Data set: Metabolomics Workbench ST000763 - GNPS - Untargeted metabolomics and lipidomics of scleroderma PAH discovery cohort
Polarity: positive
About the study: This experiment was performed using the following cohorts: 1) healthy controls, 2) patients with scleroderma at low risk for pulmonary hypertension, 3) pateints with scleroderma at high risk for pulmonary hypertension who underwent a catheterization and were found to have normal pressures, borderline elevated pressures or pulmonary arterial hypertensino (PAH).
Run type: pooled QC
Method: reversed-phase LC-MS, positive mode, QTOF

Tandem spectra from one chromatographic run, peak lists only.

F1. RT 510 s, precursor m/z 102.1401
60.048 100
60.085 89
58.069 33
74.099 26
72.083 6
57.072 4

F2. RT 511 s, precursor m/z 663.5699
663.562 100
369.349 66
607.393 12
295.225 10
495.266 9
551.324 8
645.641 8
277.217 6
477.441 5
439.204 4

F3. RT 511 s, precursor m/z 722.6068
369.351 100
722.601 67
687.565 12
319.229 8
301.216 4

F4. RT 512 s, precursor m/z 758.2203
758.221 100
281.051 18
503.107 15
429.089 10
341.018 8
355.070 6
415.036 6
221.084 4
147.065 2
207.033 2

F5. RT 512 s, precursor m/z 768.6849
768.685 100
88.113 18
282.280 7
389.306 6
627.539 4
184.070 3
579.530 2
686.612 2
708.574 1
627.498 1

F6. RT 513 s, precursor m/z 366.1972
279.095 100
88.112 30
201.043 7
282.172 4

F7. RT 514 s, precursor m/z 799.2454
799.251 100
59.062 13
391.284 8
184.071 6
392.281 5
149.020 3
737.468 2

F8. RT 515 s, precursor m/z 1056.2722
1056.276 100
371.102 16
355.072 12
445.119 11
429.089 7
341.020 4
281.052 3
519.131 2
503.112 2
267.000 1

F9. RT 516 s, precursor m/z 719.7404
719.739 100
88.113 31
370.355 13
632.636 10
369.351 9
333.214 8
618.606 7
702.572 7
283.286 7
184.073 5

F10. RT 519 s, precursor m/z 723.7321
723.734 100
88.113 37
370.355 28
369.351 22
618.616 21
636.629 9
264.267 4
688.577 3
600.609 2
706.581 2

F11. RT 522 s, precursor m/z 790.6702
790.659 100
88.113 11
605.547 9
184.072 5
772.541 3
705.566 2
703.583 1
773.571 1
185.069 1

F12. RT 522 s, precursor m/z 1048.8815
658.613 100
413.264 16
965.607 4

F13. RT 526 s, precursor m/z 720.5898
369.350 100
720.585 70
703.570 20
579.531 15
335.223 11
317.209 6
605.538 4
425.365 4
161.132 3
703.619 3

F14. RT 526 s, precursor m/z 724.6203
724.622 100
369.351 11
707.490 2
707.527 2
664.465 2
370.360 2
361.266 1
147.120 1
59.064 1
642.620 1

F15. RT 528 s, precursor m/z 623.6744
88.114 100
605.609 73
588.582 21
606.619 18
606.644 17
605.588 16
264.265 14
587.583 12
606.578 10
267.289 8

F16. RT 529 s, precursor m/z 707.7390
707.736 100
88.113 25
620.628 8
524.473 7
672.582 5
644.615 5
262.256 4
337.271 4
644.639 3
523.466 3

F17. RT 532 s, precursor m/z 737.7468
737.747 100
88.113 44
632.633 31
650.644 12
264.268 6
614.624 3

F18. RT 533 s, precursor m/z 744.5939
744.589 100
521.458 17
369.351 13
603.529 6
473.361 5
184.075 5
727.597 4
727.565 4
471.342 3
501.383 3

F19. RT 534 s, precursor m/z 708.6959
708.695 100
59.063 14
411.346 13
435.348 11
575.502 11
409.330 4
632.632 4
603.531 3
521.459 1
463.377 1

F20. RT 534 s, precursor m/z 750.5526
709.378 100
750.556 98
633.634 14
88.113 7
651.646 5

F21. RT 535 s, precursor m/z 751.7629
751.762 100
102.129 38
632.631 14
710.384 12
634.640 10
650.644 6
88.114 6
264.270 3
633.640 3
652.649 3

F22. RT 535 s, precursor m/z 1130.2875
1130.290 100
371.101 13
445.117 11
355.070 10
429.088 7
341.019 3
281.052 3
519.134 2
503.108 1
267.000 1

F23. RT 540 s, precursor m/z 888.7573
853.724 100
888.757 69
597.485 15
575.501 10
573.485 10
599.500 6
835.714 4
591.490 3
261.220 3

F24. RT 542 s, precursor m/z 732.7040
732.698 100
88.113 12
674.638 6
715.589 5
184.075 3
547.337 3
435.393 2
673.597 2
383.331 2
549.502 2

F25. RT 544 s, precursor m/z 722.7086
722.708 100
59.063 10
425.361 6
449.362 6
575.503 5
369.351 3
646.641 3
522.524 2
423.347 2
463.376 2

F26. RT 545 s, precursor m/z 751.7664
751.764 100
88.113 30
646.650 17
664.662 8
264.269 3
652.659 2
59.063 2

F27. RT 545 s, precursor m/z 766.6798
766.676 100
679.566 63
102.130 12
88.114 10
100.114 5
167.069 3
184.072 3
647.658 3
625.515 3
581.549 3

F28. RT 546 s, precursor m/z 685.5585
468.413 100
412.350 94
440.383 70
524.476 64
369.352 62
411.345 61
496.447 50
467.410 45
439.378 43
495.444 25

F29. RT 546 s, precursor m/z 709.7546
709.749 100
646.642 31
88.114 28
622.650 10
264.271 8
429.371 7
664.646 7
674.607 6
604.632 4
445.368 3

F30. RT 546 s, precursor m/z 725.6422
725.633 100
59.063 12
666.509 7
335.120 5
413.265 4
665.466 3
357.211 3
666.477 2
648.656 2
542.492 2

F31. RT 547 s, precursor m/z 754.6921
754.685 100
88.113 25
551.503 11
523.468 6
495.446 3
672.643 2
613.557 2
577.505 2
737.632 1
577.527 1

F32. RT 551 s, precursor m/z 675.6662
640.623 100
360.350 36
642.663 15
675.660 9
658.636 7
642.283 4

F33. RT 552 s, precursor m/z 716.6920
716.690 100
59.063 24
699.598 1

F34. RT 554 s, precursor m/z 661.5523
369.352 100
661.547 44
643.639 42
292.301 22
293.211 20
293.303 16
264.269 10
265.275 7
147.117 6
310.308 5

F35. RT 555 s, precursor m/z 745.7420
745.743 100
88.113 47
604.549 3
687.566 2
184.075 2
685.584 2
88.079 2

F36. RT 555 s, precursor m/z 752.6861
88.114 100
74.098 25
711.386 8
735.609 8
89.114 6
88.080 4
369.355 3
569.509 3
392.299 3

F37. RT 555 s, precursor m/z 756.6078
756.606 100
696.581 31
337.241 15
397.294 2
184.075 1
369.354 1
636.528 1

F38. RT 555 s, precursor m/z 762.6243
465.393 100
680.620 96
545.455 53
601.517 41
491.409 40
573.486 40
463.378 38
519.441 31
517.424 17
745.632 16

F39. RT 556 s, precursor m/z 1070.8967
1070.888 100
680.620 74
413.265 67

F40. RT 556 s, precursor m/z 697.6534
370.354 100
369.352 62
662.612 12
311.222 10
312.224 8
293.208 7
680.550 6
294.215 5
680.574 5
339.291 3

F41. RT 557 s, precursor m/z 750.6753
88.113 100
453.396 17
715.587 16
533.457 13
505.427 11
715.704 10
681.624 9
479.413 8
733.624 8
561.484 6

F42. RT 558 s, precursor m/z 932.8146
631.492 100
633.506 84
621.486 65
623.500 61
605.549 55
915.706 35
897.747 29
915.756 24
88.114 16
293.211 15

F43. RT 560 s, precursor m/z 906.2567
906.257 100
429.088 18
355.070 13
341.018 5
281.050 4
221.084 3
503.108 2
889.225 1
295.102 1
207.032 1

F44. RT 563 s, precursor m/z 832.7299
521.455 100
523.472 45
815.672 33
549.486 29
601.519 29
575.503 20
88.113 16
603.531 13
577.513 10
573.485 9

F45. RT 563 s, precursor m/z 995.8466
995.847 100
184.073 10
912.493 2
717.585 1
713.591 1
876.612 1
910.723 1
445.359 1
935.686 1
429.380 1

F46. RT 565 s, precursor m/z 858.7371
547.473 100
549.487 41
841.691 26
575.503 21
573.492 5
793.550 5
763.504 4
599.502 4
613.484 4
88.113 3

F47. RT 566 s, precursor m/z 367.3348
367.337 100
280.096 27
88.114 18
279.091 8
266.192 8
147.116 8
238.156 7
199.143 7
325.190 6
173.128 5

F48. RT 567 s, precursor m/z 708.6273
708.620 100
369.350 30
295.224 11
663.563 10
411.358 7
277.212 5
673.586 5
367.330 4
411.370 4
370.356 4

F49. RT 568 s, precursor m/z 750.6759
750.666 100
88.113 16
549.488 16
477.395 6
451.379 3
493.422 2
521.455 2
479.409 2
505.426 2
563.505 2

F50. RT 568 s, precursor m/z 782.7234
782.714 100
184.074 33
88.113 28
551.503 18
599.500 7
723.504 6
747.633 4
765.624 3
579.539 3
780.042 2

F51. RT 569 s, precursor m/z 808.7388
808.734 100
577.519 33
88.113 19
549.485 7
749.517 2
184.073 2
521.454 2
773.617 2
535.434 2
757.576 1

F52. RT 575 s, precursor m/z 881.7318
881.730 100
796.658 26
59.062 4
576.507 3
821.666 2
795.640 2
577.506 2
792.545 2
575.506 1
878.945 1

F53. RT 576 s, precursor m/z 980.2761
980.277 100
429.089 14
503.109 11
355.072 9
963.725 8
281.053 8
341.018 4
221.086 4
415.039 2
295.104 2

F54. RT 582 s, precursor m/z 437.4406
88.113 100
392.286 76
149.022 38
150.024 23
350.336 21
350.219 18
336.195 12
261.144 10
377.195 9
57.077 6

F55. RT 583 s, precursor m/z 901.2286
901.231 100
612.886 33
596.775 25
597.775 23
616.497 6
595.761 6
598.784 5
102.129 4
884.686 4
613.884 4

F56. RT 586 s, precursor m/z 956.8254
956.811 100
874.700 44
88.113 6
898.677 5
871.698 3
772.660 2
939.736 2
921.756 2
871.650 2
939.782 1

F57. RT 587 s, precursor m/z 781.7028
746.626 100
771.649 38
580.531 33
722.487 24
59.063 20
184.075 19
764.600 18
728.623 17
369.342 17
499.426 16

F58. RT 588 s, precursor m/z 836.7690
836.762 100
88.114 25
577.518 14
551.501 6
549.485 6
523.470 4
605.543 3
819.709 1
579.517 1
563.464 1

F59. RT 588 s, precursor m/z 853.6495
771.645 100
853.652 83
836.688 8
818.694 7
574.498 6
818.672 5
571.471 5

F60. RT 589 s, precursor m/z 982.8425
982.838 100
900.708 92
897.693 13
924.706 12
965.733 11
88.113 8
899.701 5

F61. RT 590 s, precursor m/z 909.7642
909.759 100
824.679 20
59.063 5
597.483 3
599.504 3
891.721 1
892.689 1
877.726 1
892.714 1
906.887 1

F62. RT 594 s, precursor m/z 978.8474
978.838 100
102.129 13
943.798 4
925.807 3
893.732 2
961.756 2
925.761 1
100.113 1
101.105 1
369.345 1

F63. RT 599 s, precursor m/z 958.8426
876.709 100
900.718 5
875.704 4

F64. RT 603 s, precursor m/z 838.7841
838.780 100
88.113 23
551.503 5
582.463 2
579.533 2
761.493 1
773.555 1
791.523 1
522.457 1

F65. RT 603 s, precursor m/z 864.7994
864.790 100
88.114 45
577.517 26
551.501 5
605.548 3
549.486 3
584.471 2
575.504 1

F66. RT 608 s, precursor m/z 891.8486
88.113 100
580.536 87
578.519 75
577.518 42
579.531 39
874.754 38
604.531 15
89.116 11
576.494 10
603.523 9

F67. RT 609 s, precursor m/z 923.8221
602.521 100
906.760 85
601.518 64
626.520 59
624.506 41
650.522 39
576.505 35
625.518 30
623.501 20
575.502 17

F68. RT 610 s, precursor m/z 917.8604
88.114 100
606.552 97
605.550 46
604.537 28
900.777 23
603.535 13
89.117 10
661.425 10
637.423 8
602.522 6

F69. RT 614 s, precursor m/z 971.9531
88.113 100
903.734 31
116.144 27
89.117 21
866.830 16
102.129 9
846.555 8
889.726 6
117.147 5
936.699 5

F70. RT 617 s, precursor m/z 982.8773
982.873 100
102.128 29
965.733 1
100.113 1

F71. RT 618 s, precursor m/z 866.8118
866.809 100
88.113 24
551.501 3
550.488 2
549.494 2
524.483 2
806.715 2
577.519 1
552.501 1
849.750 1

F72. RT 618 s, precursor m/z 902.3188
902.323 100
579.522 58
580.528 53
597.856 53
578.520 32
613.892 29
602.516 28
601.511 22
628.531 21
627.523 21

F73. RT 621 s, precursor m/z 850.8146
577.509 100
576.505 87
553.509 51
552.506 49
551.496 47
550.491 32
575.502 29
579.525 23
578.521 19
549.486 12

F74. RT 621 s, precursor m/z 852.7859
852.779 100
578.513 26
577.508 20
579.518 16
553.506 13
554.513 9
552.502 9
576.510 6
551.498 6
555.519 6

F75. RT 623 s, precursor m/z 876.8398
603.523 100
577.509 97
602.520 90
576.505 85
579.523 83
578.519 81
575.502 37
859.763 36
601.518 33
605.539 10

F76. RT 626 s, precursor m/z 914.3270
914.327 100
610.872 35
609.864 29
611.878 24
612.885 13
613.891 6
895.866 4
608.860 3
905.753 2
592.528 2

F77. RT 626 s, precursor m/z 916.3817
611.878 100
612.884 89
613.891 37
610.872 11
614.893 4

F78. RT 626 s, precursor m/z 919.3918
614.894 100
613.890 55
615.897 6
612.885 4

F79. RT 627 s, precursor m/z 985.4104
985.408 100
102.129 88
88.113 14
103.132 8
602.521 5
968.707 3

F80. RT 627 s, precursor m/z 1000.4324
1000.435 100
655.572 31
699.543 28
102.129 23
88.112 22
913.876 21
116.146 20
894.862 18
895.850 15
653.543 15

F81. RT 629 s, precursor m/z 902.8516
603.527 100
602.522 73
605.542 69
885.780 66
604.538 54
601.513 53
579.525 52
578.522 51
629.541 45
628.538 32

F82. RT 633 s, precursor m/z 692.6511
370.355 100
371.359 67
369.352 45

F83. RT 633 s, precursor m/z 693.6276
371.359 100
370.355 87
693.625 57
372.363 43
369.351 25

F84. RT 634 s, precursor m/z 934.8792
934.871 100
102.129 20
74.099 3
908.788 1
637.300 1
827.675 1
650.639 1
88.113 1
650.526 1

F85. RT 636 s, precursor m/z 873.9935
576.508 100
600.509 75
575.502 51
599.505 34
574.491 33
856.771 24
601.510 24
574.599 20
856.738 19
602.524 19

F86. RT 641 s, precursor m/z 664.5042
369.352 100
629.535 21
608.386 8
367.335 6
552.339 5
440.204 5
577.419 5
647.562 5
496.266 5
495.275 4

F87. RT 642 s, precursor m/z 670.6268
371.359 100
670.630 86
372.362 82
370.355 63
373.365 26
369.350 14
162.134 3

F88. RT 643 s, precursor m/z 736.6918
736.691 100
88.113 74
701.573 50
431.285 17
369.350 9
178.999 9
683.573 7
370.355 7
719.714 5
719.750 5

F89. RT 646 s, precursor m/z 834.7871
834.785 100
561.521 93
537.520 81
575.501 30
535.504 19
774.582 13
817.758 10
184.072 9
563.532 9
817.785 7

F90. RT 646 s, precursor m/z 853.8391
580.537 100
552.506 62
579.534 53
551.503 37
608.568 4

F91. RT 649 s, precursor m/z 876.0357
602.520 100
576.504 97
578.521 90
575.500 49
577.521 47
601.514 37
858.768 9
604.524 8
858.731 5
858.812 4

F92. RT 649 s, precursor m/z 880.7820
607.559 100
579.526 82
606.552 58
581.539 58
580.536 56
578.521 56
551.501 27
577.515 19
605.548 17

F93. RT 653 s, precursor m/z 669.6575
370.356 100
369.352 73
161.132 3
147.117 3

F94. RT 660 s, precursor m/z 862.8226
862.815 100
589.552 79
565.554 53
563.539 40
575.501 13
845.789 12
577.516 9
591.569 8
561.522 8
603.530 5

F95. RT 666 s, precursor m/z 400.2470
88.113 100
400.250 60
339.992 6
271.146 5
102.129 4

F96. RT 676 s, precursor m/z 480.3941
88.114 100
480.393 88
89.117 34
88.068 4
393.241 4
90.122 3

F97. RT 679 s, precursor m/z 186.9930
104.993 100
186.994 61
127.956 59
169.966 30
109.949 10
145.968 9
145.095 4

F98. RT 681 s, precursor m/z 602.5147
602.517 100
88.113 48
537.253 3
555.256 2

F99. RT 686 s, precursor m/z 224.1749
224.177 100
163.968 49
182.129 28
119.981 23
122.940 22
123.056 19
164.984 13
122.074 13
84.084 12
182.978 11

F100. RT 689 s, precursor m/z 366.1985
279.094 100
88.113 47
366.197 26
201.046 12
223.107 4
324.190 3
